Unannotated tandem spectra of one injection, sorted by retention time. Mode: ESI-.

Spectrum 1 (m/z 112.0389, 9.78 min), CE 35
95.905 : 6, 94.979 : 11, 85.028 : 13, 68.994 : 100, 57.033 : 5

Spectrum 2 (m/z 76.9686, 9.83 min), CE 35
76.969 : 100, 59.966 : 1

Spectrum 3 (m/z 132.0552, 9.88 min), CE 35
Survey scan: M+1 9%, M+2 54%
115.919 : 86, 115.002 : 100, 107.035 : 7, 106.040 : 11, 91.029 : 15, 80.964 : 9, 72.992 : 13, 71.012 : 39,
68.994 : 8, 65.013 : 14

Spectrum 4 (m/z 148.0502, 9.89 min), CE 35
121.050 : 83, 111.156 : 97, 106.040 : 100, 95.399 : 77, 88.374 : 65, 56.723 : 65, 52.160 : 60

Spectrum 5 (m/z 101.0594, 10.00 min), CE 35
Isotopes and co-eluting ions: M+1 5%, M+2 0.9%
91.176 : 100, 91.171 : 46, 84.881 : 42, 76.231 : 43, 59.563 : 38, 58.561 : 41

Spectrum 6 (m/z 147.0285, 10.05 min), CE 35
147.028 : 100, 129.018 : 43, 120.057 : 21, 106.039 : 19, 105.044 : 24, 87.007 : 49, 86.874 : 16, 85.028 : 47,
65.997 : 17, 65.013 : 21

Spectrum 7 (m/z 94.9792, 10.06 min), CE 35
94.979 : 45, 76.969 : 100

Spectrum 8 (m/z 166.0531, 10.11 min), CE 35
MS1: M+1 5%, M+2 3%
166.053 : 100, 80.964 : 3, 79.956 : 40, 78.958 : 1, 68.994 : 2

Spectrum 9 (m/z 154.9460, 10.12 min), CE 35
154.946 : 100, 136.935 : 1, 76.969 : 1

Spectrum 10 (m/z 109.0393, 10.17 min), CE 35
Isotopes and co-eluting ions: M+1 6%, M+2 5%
103.286 : 63, 83.012 : 100, 54.430 : 51, 50.171 : 47

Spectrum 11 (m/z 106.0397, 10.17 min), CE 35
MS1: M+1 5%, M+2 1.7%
106.039 : 100, 65.013 : 21, 64.018 : 8

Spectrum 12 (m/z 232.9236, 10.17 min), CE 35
232.923 : 62, 214.912 : 100

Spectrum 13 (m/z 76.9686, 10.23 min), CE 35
76.969 : 100, 59.966 : 1

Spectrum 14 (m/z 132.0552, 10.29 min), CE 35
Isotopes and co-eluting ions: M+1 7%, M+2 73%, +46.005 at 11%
116.919 : 9, 115.919 : 100, 115.002 : 70, 107.035 : 9, 106.040 : 8, 91.028 : 8, 80.964 : 6, 72.992 : 8,
71.012 : 28, 65.013 : 10

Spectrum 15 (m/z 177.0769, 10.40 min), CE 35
156.919 : 100, 122.966 : 77, 87.007 : 79, 56.994 : 71

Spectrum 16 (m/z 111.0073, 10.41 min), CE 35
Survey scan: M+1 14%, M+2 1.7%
96.027 : 6, 94.979 : 15, 85.028 : 15, 76.968 : 6, 68.994 : 100

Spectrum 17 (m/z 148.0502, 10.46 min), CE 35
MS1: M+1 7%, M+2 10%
121.028 : 100, 115.068 : 56, 106.039 : 72, 67.029 : 56, 51.022 : 43

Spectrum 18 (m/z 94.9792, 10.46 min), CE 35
94.979 : 46, 76.969 : 100

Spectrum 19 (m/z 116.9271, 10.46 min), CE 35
116.927 : 100, 100.924 : 1, 99.924 : 21, 73.028 : 3, 60.992 : 1

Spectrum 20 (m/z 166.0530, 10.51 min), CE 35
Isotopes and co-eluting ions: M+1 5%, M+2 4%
166.053 : 100, 80.964 : 3, 79.956 : 37, 68.994 : 2

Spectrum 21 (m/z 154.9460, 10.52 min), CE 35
154.946 : 100, 136.935 : 1, 111.007 : 3, 76.969 : 1, 67.017 : 1

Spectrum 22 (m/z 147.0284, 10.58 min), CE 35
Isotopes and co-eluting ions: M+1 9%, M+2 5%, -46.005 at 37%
147.028 : 84, 129.018 : 21, 106.040 : 5, 105.044 : 7, 103.038 : 10, 101.023 : 10, 87.007 : 100, 85.028 : 57,
59.012 : 6, 57.033 : 6

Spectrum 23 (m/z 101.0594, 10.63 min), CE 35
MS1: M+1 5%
94.938 : 89, 86.886 : 91, 86.057 : 80, 73.028 : 100, 66.070 : 92

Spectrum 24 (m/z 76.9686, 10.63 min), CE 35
76.969 : 100, 59.966 : 1

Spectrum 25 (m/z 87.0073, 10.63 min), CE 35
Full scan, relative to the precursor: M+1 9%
87.007 : 100, 81.240 : 7, 58.764 : 6, 51.620 : 6, 51.466 : 6

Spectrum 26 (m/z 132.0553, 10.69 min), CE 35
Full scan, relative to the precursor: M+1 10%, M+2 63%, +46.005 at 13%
116.919 : 6, 115.919 : 100, 115.002 : 35, 107.035 : 5, 107.023 : 5, 106.040 : 9, 91.029 : 11, 88.011 : 4,
71.012 : 17, 65.013 : 14

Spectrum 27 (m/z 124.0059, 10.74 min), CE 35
124.006 : 100, 79.956 : 44, 67.028 : 5

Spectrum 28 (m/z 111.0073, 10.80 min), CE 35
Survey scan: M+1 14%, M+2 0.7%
94.979 : 30, 85.028 : 14, 76.969 : 12, 68.994 : 100

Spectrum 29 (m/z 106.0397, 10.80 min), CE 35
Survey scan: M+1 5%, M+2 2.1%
106.040 : 100, 66.097 : 1, 65.013 : 19, 64.018 : 8

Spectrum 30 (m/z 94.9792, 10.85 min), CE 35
94.979 : 45, 76.969 : 100

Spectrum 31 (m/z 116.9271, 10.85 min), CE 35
116.927 : 100, 99.924 : 22, 73.028 : 1

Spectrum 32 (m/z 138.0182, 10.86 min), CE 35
98.034 : 3, 96.959 : 3, 78.958 : 100, 73.028 : 7

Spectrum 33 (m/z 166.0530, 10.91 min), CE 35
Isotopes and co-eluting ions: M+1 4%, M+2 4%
166.053 : 100, 80.964 : 3, 79.956 : 38, 68.994 : 1

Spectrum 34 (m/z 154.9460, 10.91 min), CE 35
154.946 : 100, 136.935 : 1, 111.007 : 1, 76.969 : 1

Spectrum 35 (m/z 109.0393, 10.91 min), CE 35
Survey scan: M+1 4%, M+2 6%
83.013 : 33, 68.013 : 25, 67.017 : 100, 53.006 : 13

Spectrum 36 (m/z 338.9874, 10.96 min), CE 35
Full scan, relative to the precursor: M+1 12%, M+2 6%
241.011 : 9, 176.935 : 8, 158.924 : 7, 150.979 : 5, 138.979 : 6, 96.968 : 100, 78.958 : 35

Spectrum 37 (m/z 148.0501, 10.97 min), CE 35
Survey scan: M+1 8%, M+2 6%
122.035 : 56, 121.028 : 67, 108.055 : 50, 107.024 : 45, 106.040 : 100, 67.028 : 49

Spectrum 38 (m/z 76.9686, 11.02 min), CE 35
76.969 : 100, 59.966 : 1

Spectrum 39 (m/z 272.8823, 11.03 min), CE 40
116.927 : 100

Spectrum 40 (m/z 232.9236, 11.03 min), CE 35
232.923 : 59, 214.912 : 100

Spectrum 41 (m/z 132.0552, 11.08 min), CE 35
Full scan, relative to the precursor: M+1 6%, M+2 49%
116.919 : 8, 115.919 : 100, 115.002 : 27, 107.023 : 6, 106.040 : 9, 92.024 : 6, 91.029 : 10, 89.042 : 4,
71.012 : 8, 65.013 : 11

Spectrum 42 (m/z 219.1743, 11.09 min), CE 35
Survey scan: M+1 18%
219.174 : 100, 78.958 : 1

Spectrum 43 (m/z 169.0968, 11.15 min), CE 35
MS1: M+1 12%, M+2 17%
169.097 : 100, 151.154 : 3, 142.039 : 4, 125.096 : 10, 124.990 : 3, 96.968 : 6, 78.957 : 5, 71.012 : 6,
68.013 : 3

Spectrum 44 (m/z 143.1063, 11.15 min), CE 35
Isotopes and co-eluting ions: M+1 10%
143.106 : 100, 102.083 : 2, 99.924 : 11, 99.044 : 4, 82.059 : 2, 78.998 : 3, 65.013 : 2

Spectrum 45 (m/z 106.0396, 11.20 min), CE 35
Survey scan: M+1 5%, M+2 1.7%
106.039 : 100, 96.954 : 1, 79.029 : 1, 79.005 : 1, 65.013 : 21, 64.018 : 9

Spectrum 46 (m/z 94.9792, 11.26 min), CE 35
94.979 : 47, 76.969 : 100

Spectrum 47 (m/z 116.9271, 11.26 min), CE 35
116.927 : 100, 100.924 : 1, 99.924 : 21, 73.028 : 1

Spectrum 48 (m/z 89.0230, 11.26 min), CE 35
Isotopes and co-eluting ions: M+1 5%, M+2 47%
89.023 : 100, 85.407 : 3, 82.344 : 3, 72.086 : 3, 63.899 : 3, 56.472 : 3

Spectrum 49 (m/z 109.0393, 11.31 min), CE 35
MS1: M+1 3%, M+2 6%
96.072 : 48, 92.442 : 41, 91.682 : 38, 70.414 : 44, 68.013 : 88, 67.017 : 100, 51.434 : 28

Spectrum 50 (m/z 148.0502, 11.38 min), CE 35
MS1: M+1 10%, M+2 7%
121.028 : 100, 107.024 : 49, 106.039 : 75, 65.013 : 45

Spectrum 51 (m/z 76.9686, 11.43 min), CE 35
76.969 : 100, 59.966 : 1

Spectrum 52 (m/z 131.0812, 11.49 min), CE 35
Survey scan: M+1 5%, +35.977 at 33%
131.081 : 100, 113.924 : 3, 105.044 : 8, 91.028 : 18, 89.013 : 6, 88.039 : 3, 87.044 : 7, 81.044 : 4,
67.029 : 9, 65.013 : 7

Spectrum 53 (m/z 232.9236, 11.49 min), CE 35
232.924 : 60, 214.912 : 100

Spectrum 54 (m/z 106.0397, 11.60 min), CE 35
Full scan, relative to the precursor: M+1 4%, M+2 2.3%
106.040 : 100, 79.029 : 1, 65.013 : 20, 64.018 : 10, 51.903 : 1

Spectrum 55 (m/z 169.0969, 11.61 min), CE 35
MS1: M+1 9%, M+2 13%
169.097 : 100, 125.096 : 11, 78.958 : 5, 71.012 : 6, 68.013 : 4, 59.896 : 3

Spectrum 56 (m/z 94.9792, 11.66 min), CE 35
94.979 : 46, 76.969 : 100

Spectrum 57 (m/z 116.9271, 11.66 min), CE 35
116.927 : 100, 100.924 : 1, 99.924 : 22, 73.028 : 2

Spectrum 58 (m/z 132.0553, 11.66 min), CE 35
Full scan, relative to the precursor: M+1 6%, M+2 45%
116.920 : 6, 115.919 : 100, 115.002 : 20, 106.040 : 13, 92.032 : 5, 91.029 : 13, 80.963 : 8, 71.012 : 11,
68.994 : 5, 65.013 : 16

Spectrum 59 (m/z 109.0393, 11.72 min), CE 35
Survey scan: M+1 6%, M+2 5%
101.466 : 32, 101.456 : 30, 91.172 : 42, 83.049 : 50, 78.283 : 29, 68.013 : 100, 67.017 : 59, 61.312 : 27,
51.665 : 30

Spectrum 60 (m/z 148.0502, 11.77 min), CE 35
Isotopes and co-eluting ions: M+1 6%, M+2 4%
121.028 : 89, 106.040 : 100, 65.997 : 51, 63.918 : 56, 57.044 : 41

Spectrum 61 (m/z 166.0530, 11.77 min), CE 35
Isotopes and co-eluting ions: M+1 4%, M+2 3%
166.053 : 100, 80.964 : 3, 79.956 : 38, 68.994 : 2

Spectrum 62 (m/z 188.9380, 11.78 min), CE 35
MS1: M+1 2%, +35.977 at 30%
188.938 : 100, 148.050 : 8, 145.047 : 8, 131.081 : 6, 127.075 : 6, 114.963 : 23, 99.131 : 5, 69.064 : 5,
59.984 : 12, 56.994 : 62

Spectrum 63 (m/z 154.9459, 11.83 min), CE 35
154.946 : 100, 136.935 : 1, 76.969 : 1

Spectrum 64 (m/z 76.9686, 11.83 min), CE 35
76.969 : 100, 59.966 : 1

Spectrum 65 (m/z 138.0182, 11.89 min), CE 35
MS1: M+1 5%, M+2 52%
126.914 : 5, 96.959 : 5, 83.024 : 6, 82.040 : 9, 78.958 : 100, 73.028 : 9, 56.994 : 6

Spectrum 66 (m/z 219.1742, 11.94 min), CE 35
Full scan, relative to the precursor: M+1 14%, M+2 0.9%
219.174 : 100, 78.957 : 1

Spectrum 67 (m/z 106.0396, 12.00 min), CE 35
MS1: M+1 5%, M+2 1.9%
106.040 : 100, 84.934 : 1, 79.029 : 1, 65.013 : 20, 64.018 : 11

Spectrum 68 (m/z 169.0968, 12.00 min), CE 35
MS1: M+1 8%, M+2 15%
169.097 : 100, 125.096 : 10, 77.110 : 3, 71.995 : 3, 71.012 : 5

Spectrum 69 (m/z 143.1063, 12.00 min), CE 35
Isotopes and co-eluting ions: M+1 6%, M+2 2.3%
143.106 : 100, 125.060 : 4, 99.924 : 7, 99.044 : 8

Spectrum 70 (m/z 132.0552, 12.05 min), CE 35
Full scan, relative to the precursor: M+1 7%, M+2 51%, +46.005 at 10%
116.919 : 6, 115.919 : 100, 115.002 : 22, 107.024 : 5, 106.039 : 13, 92.024 : 5, 91.029 : 13, 82.040 : 6,
71.012 : 16, 65.013 : 13

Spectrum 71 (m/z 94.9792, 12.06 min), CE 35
94.979 : 44, 76.969 : 100

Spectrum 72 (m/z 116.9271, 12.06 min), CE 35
116.927 : 100, 100.924 : 1, 99.924 : 23, 73.028 : 2

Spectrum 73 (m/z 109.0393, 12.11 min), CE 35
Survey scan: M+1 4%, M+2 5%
83.049 : 43, 83.012 : 52, 74.076 : 33, 68.013 : 100, 67.017 : 42

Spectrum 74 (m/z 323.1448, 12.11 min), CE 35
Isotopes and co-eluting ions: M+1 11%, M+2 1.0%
323.144 : 45, 296.904 : 9, 143.081 : 83, 119.033 : 31, 113.023 : 24, 101.023 : 73, 89.023 : 100, 72.992 : 8,
71.012 : 50, 59.012 : 33

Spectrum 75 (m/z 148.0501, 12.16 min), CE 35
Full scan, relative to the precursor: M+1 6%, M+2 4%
121.028 : 55, 110.018 : 36, 108.055 : 47, 106.039 : 100, 81.045 : 36, 79.037 : 34, 65.056 : 30, 65.013 : 50,
64.953 : 31, 51.922 : 32

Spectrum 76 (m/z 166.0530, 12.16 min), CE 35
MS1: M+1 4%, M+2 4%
166.053 : 100, 80.964 : 3, 79.956 : 37, 68.994 : 1

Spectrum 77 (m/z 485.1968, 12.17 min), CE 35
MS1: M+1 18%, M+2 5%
485.195 : 31, 221.065 : 100, 179.055 : 9, 143.081 : 22, 131.033 : 10, 119.034 : 14, 113.023 : 12, 101.023 : 29,
89.023 : 30, 71.012 : 19

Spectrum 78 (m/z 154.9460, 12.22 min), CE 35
154.946 : 100, 136.935 : 1, 76.968 : 1

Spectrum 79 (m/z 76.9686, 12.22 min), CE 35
76.968 : 100, 59.966 : 1

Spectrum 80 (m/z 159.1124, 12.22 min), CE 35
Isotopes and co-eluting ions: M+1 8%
159.112 : 100, 147.891 : 2, 133.039 : 4, 132.055 : 5, 118.941 : 4, 118.040 : 3, 115.075 : 5, 106.039 : 8,
78.958 : 19, 65.013 : 5

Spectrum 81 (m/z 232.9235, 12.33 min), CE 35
232.924 : 58, 214.912 : 100

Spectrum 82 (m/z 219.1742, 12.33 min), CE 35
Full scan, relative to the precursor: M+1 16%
219.174 : 100, 122.910 : 1

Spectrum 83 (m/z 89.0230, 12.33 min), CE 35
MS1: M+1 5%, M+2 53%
89.023 : 100, 60.160 : 4, 59.362 : 3

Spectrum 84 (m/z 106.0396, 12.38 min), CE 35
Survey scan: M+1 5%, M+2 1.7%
106.040 : 100, 89.870 : 1, 79.029 : 1, 65.013 : 20, 64.018 : 9

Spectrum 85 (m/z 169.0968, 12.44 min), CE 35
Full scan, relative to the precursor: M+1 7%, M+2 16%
169.097 : 100, 137.021 : 3, 125.095 : 10, 71.012 : 7, 66.936 : 3

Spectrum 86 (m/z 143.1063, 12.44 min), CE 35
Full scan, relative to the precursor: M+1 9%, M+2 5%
143.106 : 100, 116.024 : 3, 104.867 : 2, 99.924 : 4, 99.080 : 2, 99.044 : 6, 83.049 : 3

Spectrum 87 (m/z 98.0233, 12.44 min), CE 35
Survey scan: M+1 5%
98.023 : 100, 89.916 : 2, 76.084 : 2, 70.028 : 4, 68.994 : 4, 50.081 : 1

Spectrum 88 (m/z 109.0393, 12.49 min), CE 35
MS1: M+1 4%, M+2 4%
99.955 : 43, 83.012 : 64, 68.013 : 100, 67.029 : 46, 67.018 : 70, 50.034 : 34

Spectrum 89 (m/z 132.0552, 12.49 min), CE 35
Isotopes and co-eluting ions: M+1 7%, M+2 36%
116.919 : 10, 115.919 : 100, 115.002 : 23, 107.024 : 5, 106.040 : 16, 92.024 : 8, 91.029 : 13, 71.012 : 12,
68.994 : 5, 65.013 : 17

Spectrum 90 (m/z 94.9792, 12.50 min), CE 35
94.979 : 45, 76.969 : 100

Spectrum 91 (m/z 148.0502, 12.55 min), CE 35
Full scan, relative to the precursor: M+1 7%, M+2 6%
122.035 : 69, 121.028 : 100, 106.040 : 98, 100.889 : 53, 79.955 : 59, 65.013 : 69

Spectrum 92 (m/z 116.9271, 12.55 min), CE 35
116.927 : 100, 99.924 : 23, 73.028 : 2, 60.992 : 1

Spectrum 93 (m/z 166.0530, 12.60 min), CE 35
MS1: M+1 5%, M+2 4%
166.053 : 100, 80.964 : 3, 79.956 : 38, 68.994 : 2

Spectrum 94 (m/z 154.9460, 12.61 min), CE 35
154.946 : 100, 136.935 : 1, 76.969 : 1

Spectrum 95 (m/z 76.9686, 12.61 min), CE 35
76.969 : 100, 59.966 : 1

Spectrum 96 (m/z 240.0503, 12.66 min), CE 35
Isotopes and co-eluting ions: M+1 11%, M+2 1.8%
128.034 : 7, 110.023 : 100

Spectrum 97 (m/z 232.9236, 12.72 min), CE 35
232.923 : 64, 214.912 : 100

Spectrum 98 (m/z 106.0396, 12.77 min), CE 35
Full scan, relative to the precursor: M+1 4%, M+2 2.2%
106.040 : 100, 98.972 : 1, 90.008 : 1, 79.029 : 1, 65.997 : 1, 65.013 : 18, 64.018 : 9, 63.054 : 1

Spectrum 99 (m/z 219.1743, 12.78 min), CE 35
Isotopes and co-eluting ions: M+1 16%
219.174 : 100, 138.116 : 1, 121.092 : 1, 97.869 : 1, 78.958 : 1, 64.017 : 1

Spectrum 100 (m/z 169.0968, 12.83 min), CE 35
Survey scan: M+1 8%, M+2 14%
169.097 : 100, 125.096 : 13, 71.012 : 6

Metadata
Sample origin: Mus musculus
Instrument: Thermo Q Exactive Orbitrap
Study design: Atlas of fetal mouse metabolism during mid-to-late gestation in normal and diabetic (Akita) pregnancy using 13C-glucose infusion. Fetal tissues were harvested at several embryonic days and infusion time points. This dataset covers placenta samples from wild type and Akita dams.
Sample: method: HILIC, polarity switching, 13C-glucose tracing; genotype: Akita (diabetic dam); material: placenta; chromatography: HILIC; SeQuant ZIC-HILIC (150 x 2.1mm,5um)
Study: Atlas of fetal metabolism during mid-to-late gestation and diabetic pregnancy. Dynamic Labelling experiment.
